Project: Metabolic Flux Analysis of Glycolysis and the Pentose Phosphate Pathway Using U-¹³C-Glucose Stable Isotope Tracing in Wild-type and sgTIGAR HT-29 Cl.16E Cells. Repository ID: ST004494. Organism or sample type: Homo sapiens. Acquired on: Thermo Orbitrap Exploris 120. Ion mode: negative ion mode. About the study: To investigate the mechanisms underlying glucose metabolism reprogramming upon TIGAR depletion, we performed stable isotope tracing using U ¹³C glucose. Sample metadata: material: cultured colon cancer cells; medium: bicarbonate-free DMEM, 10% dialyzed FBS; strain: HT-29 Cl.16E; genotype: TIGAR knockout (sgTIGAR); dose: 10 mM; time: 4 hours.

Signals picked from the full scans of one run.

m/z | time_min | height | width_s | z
258.0750 | 2.68 | 8.1e5 | 3 | 1
131.0907 | 2.69 | 3.3e5 | 10 | -
106.9809 | 2.69 | 2.1e5 | 3 | -
202.0263 | 2.69 | 1.8e5 | 11 | -
263.0972 | 2.70 | 3.9e5 | 8 | -
236.9799 | 2.70 | 2.8e5 | 4 | -
128.0354 | 2.70 | 2.3e5 | 17 | -
116.9725 | 2.71 | 2.3e5 | 6 | -
235.9737 | 2.71 | 4.2e5 | 59 | -
112.0517 | 2.71 | 3.8e5 | 8 | -
168.9894 | 2.71 | 3.2e5 | 4 | -
119.9470 | 2.73 | 2.7e5 | 1 | -
143.9915 | 2.73 | 3.4e5 | 3 | -
230.0468 | 2.74 | 1.3e6 | 2 | -
116.9286 | 2.75 | 4.6e5 | 6 | -
119.9470 | 2.75 | 2.8e5 | 1 | -
149.0471 | 2.75 | 1.9e5 | 2 | 1
128.0354 | 2.75 | 6.5e5 | 3 | -
134.8947 | 2.75 | 2.9e5 | 6 | -
319.0768 | 2.76 | 8.3e5 | 3 | 1
394.0529 | 2.76 | 2.4e5 | 4 | -
230.0468 | 2.76 | 1.6e6 | 3 | 1
233.0214 | 2.76 | 1.5e6 | 4 | 1
116.9286 | 2.76 | 4.9e5 | 4 | -
206.0024 | 2.76 | 4.3e5 | 4 | 1
476.0561 | 2.76 | 2.2e5 | 4 | 1
217.0030 | 2.77 | 9.9e5 | 8 | -
151.0612 | 2.77 | 2.4e5 | 3 | -
194.9058 | 2.77 | 1.8e5 | 6 | -
119.9470 | 2.78 | 3.3e5 | 2 | -
143.9915 | 2.79 | 3.4e5 | 1 | -
168.9894 | 2.79 | 3.0e5 | 1 | -
186.0452 | 2.80 | 2.8e5 | 1 | -
263.0675 | 2.80 | 2.5e5 | 2 | -
174.0019 | 2.80 | 2.4e5 | 1 | -
174.9570 | 2.81 | 6.7e5 | 4 | -
171.9469 | 2.81 | 5.4e5 | 7 | -
80.9168 | 2.81 | 8.8e5 | 1 | -
174.0020 | 2.82 | 4.4e5 | 7 | -
99.9258 | 2.82 | 3.1e5 | 5 | -
86.0247 | 2.82 | 2.4e5 | 17 | -
165.8944 | 2.82 | 3.5e5 | 3 | -
163.8965 | 2.82 | 2.5e5 | 3 | -
195.0663 | 2.82 | 2.2e5 | 4 | -
80.9168 | 2.83 | 1.6e6 | 1 | -
201.0380 | 2.83 | 1.0e6 | 4 | 1
177.0121 | 2.83 | 5.1e5 | 7 | -
249.9882 | 2.83 | 4.2e5 | 4 | -
90.0188 | 2.83 | 5.3e5 | 4 | -
246.9781 | 2.83 | 4.6e5 | 5 | -
227.0325 | 2.83 | 3.4e5 | 3 | -
445.1406 | 2.83 | 2.5e5 | 3 | -
118.0308 | 2.84 | 6.9e5 | 4 | -
115.0207 | 2.84 | 5.0e5 | 4 | -
330.1171 | 2.84 | 1.5e6 | 3 | 1
203.0866 | 2.84 | 1.1e6 | 4 | -
71.0139 | 2.84 | 8.3e5 | 3 | -
300.0275 | 2.84 | 5.6e5 | 2 | -
318.1345 | 2.84 | 4.8e5 | 2 | -
240.0854 | 2.84 | 2.7e5 | 4 | -
275.0210 | 2.84 | 1.9e5 | 2 | -
207.0582 | 2.85 | 1.9e6 | 4 | -
459.1960 | 2.85 | 1.7e6 | 2 | 1
78.9189 | 2.85 | 1.7e6 | 3 | -
319.1310 | 2.85 | 1.6e6 | 2 | 1
316.1209 | 2.85 | 1.3e6 | 2 | 1
226.0892 | 2.85 | 6.5e5 | 2 | -
298.0296 | 2.85 | 6.2e5 | 2 | -
276.0620 | 2.85 | 6.2e5 | 4 | -
224.0223 | 2.85 | 5.7e5 | 3 | 1
74.0239 | 2.85 | 4.7e5 | 4 | -
281.0990 | 2.85 | 3.9e5 | 4 | -
481.1780 | 2.85 | 2.6e5 | 2 | -
173.9626 | 2.85 | 2.4e5 | 5 | -
445.1998 | 2.85 | 2.4e5 | 2 | -
355.1089 | 2.85 | 2.1e5 | 2 | -
320.0114 | 2.85 | 2.0e5 | 2 | -
318.0286 | 2.85 | 1.3e6 | 3 | -
300.1065 | 2.85 | 8.2e5 | 4 | 1
201.0710 | 2.85 | 4.3e5 | 3 | -
164.0717 | 2.85 | 4.0e5 | 13 | -
219.1005 | 2.85 | 3.0e5 | 3 | -
188.0523 | 2.85 | 2.9e5 | 4 | -
244.0998 | 2.85 | 2.8e5 | 3 | -
221.0123 | 2.85 | 2.7e5 | 3 | -
544.1735 | 2.85 | 2.5e5 | 2 | -
278.0591 | 2.85 | 2.5e5 | 3 | -
174.0250 | 2.85 | 2.3e5 | 8 | -
134.0472 | 2.85 | 2.2e5 | 9 | -
322.0884 | 2.85 | 2.0e5 | 4 | -
517.1546 | 2.85 | 1.8e5 | 3 | -
112.0517 | 2.85 | 4.7e5 | 7 | -
87.0088 | 2.85 | 3.8e5 | 4 | -
315.1246 | 2.85 | 3.3e5 | 3 | -
120.0316 | 2.85 | 3.2e5 | 87 | -
135.0678 | 2.85 | 2.9e5 | 5 | -
171.0149 | 2.85 | 2.2e5 | 7 | -
91.0505 | 2.86 | 5.7e5 | 4 | -
168.9894 | 2.86 | 3.9e5 | 11 | -
176.9726 | 2.86 | 3.2e5 | 4 | -
415.1301 | 2.86 | 1.8e5 | 4 | -
277.0736 | 2.86 | 2.8e5 | 8 | -
243.9681 | 2.86 | 2.0e5 | 4 | -
174.9570 | 2.87 | 6.4e5 | 2 | -
280.0837 | 2.87 | 4.5e5 | 7 | -
130.0510 | 2.87 | 3.9e5 | 5 | -
171.0275 | 2.88 | 5.4e5 | 8 | -
149.9931 | 2.88 | 2.0e5 | 7 | -
126.9050 | 2.88 | 2.0e5 | 6 | -
174.0375 | 2.88 | 6.2e5 | 7 | -
254.0394 | 2.88 | 3.9e5 | 3 | -
119.9470 | 2.89 | 3.4e5 | 6 | -
143.9914 | 2.89 | 3.0e5 | 2 | -
192.0657 | 2.89 | 1.5e6 | 2 | -
174.9570 | 2.89 | 5.8e5 | 4 | -
169.0618 | 2.90 | 3.1e5 | 3 | -
179.0561 | 2.90 | 4.5e5 | 3 | -
116.9725 | 2.90 | 2.1e5 | 3 | -
217.0030 | 2.92 | 9.6e5 | 4 | -
116.9286 | 2.94 | 5.3e5 | 2 | -
73.0295 | 2.94 | 2.9e5 | 2 | -
116.9725 | 2.94 | 2.2e5 | 3 | -
179.0561 | 2.95 | 8.4e5 | 5 | 1
103.0401 | 2.95 | 2.8e5 | 3 | -
71.0139 | 2.95 | 3.4e5 | 4 | 1
215.0328 | 2.95 | 1.2e6 | 5 | -
367.1053 | 2.95 | 7.3e5 | 4 | 1
373.1254 | 2.96 | 4.3e5 | 4 | 1
185.0762 | 2.96 | 2.6e5 | 6 | -
366.1089 | 2.96 | 2.1e5 | 4 | -
113.0245 | 2.96 | 1.8e5 | 5 | -
119.9470 | 2.96 | 3.6e5 | 1 | -
221.0529 | 2.96 | 3.6e5 | 6 | -
116.9286 | 2.97 | 4.9e5 | 1 | -
217.0298 | 2.97 | 3.9e5 | 5 | -
116.9725 | 2.97 | 3.0e5 | 1 | -
143.9915 | 2.99 | 5.4e5 | 6 | 1
112.0517 | 2.99 | 3.1e5 | 5 | -
134.0472 | 2.99 | 1.9e5 | 3 | -
217.0030 | 2.99 | 1.1e6 | 5 | -
116.9725 | 2.99 | 2.9e5 | 1 | -
283.0287 | 3.00 | 1.8e5 | 9 | -
168.9893 | 3.00 | 2.7e5 | 4 | -
203.0231 | 3.00 | 1.9e5 | 8 | -
119.9470 | 3.02 | 3.9e5 | 3 | -
234.9758 | 3.03 | 4.0e5 | 17 | -
134.0472 | 3.03 | 2.1e5 | 4 | -
116.9725 | 3.04 | 2.8e5 | 3 | -
119.9470 | 3.04 | 4.0e5 | 1 | -
198.0747 | 3.05 | 6.2e5 | 1 | -
134.8947 | 3.05 | 2.9e5 | 3 | -
85.0043 | 3.06 | 5.4e5 | 44 | -
160.0615 | 3.06 | 2.3e5 | 3 | -
112.0517 | 3.07 | 3.2e5 | 5 | -
168.9893 | 3.07 | 2.6e5 | 1 | -
158.9391 | 3.07 | 2.5e5 | 8 | -
116.9286 | 3.08 | 5.1e5 | 5 | -
134.8947 | 3.08 | 3.2e5 | 3 | -
116.9725 | 3.08 | 2.7e5 | 2 | -
74.0248 | 3.08 | 2.5e5 | 7 | -
201.0493 | 3.09 | 6.2e5 | 4 | -
209.1547 | 3.09 | 4.1e5 | 6 | 1
274.0609 | 3.09 | 2.4e5 | 5 | 1
134.0472 | 3.09 | 2.2e5 | 8 | 1
337.1358 | 3.09 | 1.8e5 | 4 | -
130.0874 | 3.09 | 1.4e6 | 3 | -
255.1326 | 3.09 | 1.1e6 | 4 | 1
139.9846 | 3.09 | 4.1e5 | 3 | -
258.0833 | 3.09 | 3.5e5 | 5 | 1
116.9725 | 3.09 | 3.0e5 | 2 | -
253.1446 | 3.09 | 2.5e5 | 6 | -
112.0517 | 3.10 | 3.4e5 | 2 | 1
174.0303 | 3.10 | 2.8e5 | 5 | -
444.0840 | 3.10 | 2.6e5 | 6 | -
419.1388 | 3.10 | 2.3e5 | 3 | -
362.0809 | 3.11 | 3.0e5 | 6 | 1
112.9856 | 3.11 | 2.0e5 | 10 | -
280.0779 | 3.11 | 2.2e5 | 6 | 1
116.9286 | 3.13 | 5.7e5 | 2 | -
112.0517 | 3.13 | 3.5e5 | 6 | -
89.0244 | 3.17 | 1.2e6 | 2 | -
134.8947 | 3.18 | 4.6e5 | 5 | -
90.0552 | 3.18 | 5.5e5 | 1 | -
91.0585 | 3.18 | 4.5e5 | 1 | -
168.9893 | 3.18 | 3.9e5 | 4 | -
514.6730 | 3.18 | 2.0e5 | 19 | -
89.0518 | 3.18 | 5.7e5 | 1 | -
87.0451 | 3.18 | 4.3e5 | 1 | -
88.0485 | 3.18 | 2.3e5 | 1 | -
116.9286 | 3.19 | 6.3e5 | 2 | -
119.9470 | 3.19 | 6.0e5 | 5 | -
92.9280 | 3.19 | 2.3e5 | 1 | -
184.0323 | 3.20 | 8.7e5 | 1 | -
154.9474 | 3.20 | 8.2e5 | 1 | -
124.9840 | 3.20 | 7.9e5 | 1 | -
232.9247 | 3.20 | 5.8e5 | 1 | -
172.9579 | 3.20 | 5.4e5 | 1 | -
116.9725 | 3.20 | 4.1e5 | 5 | -
196.9943 | 3.20 | 3.2e5 | 1 | -
223.0200 | 3.20 | 2.9e5 | 25 | 1
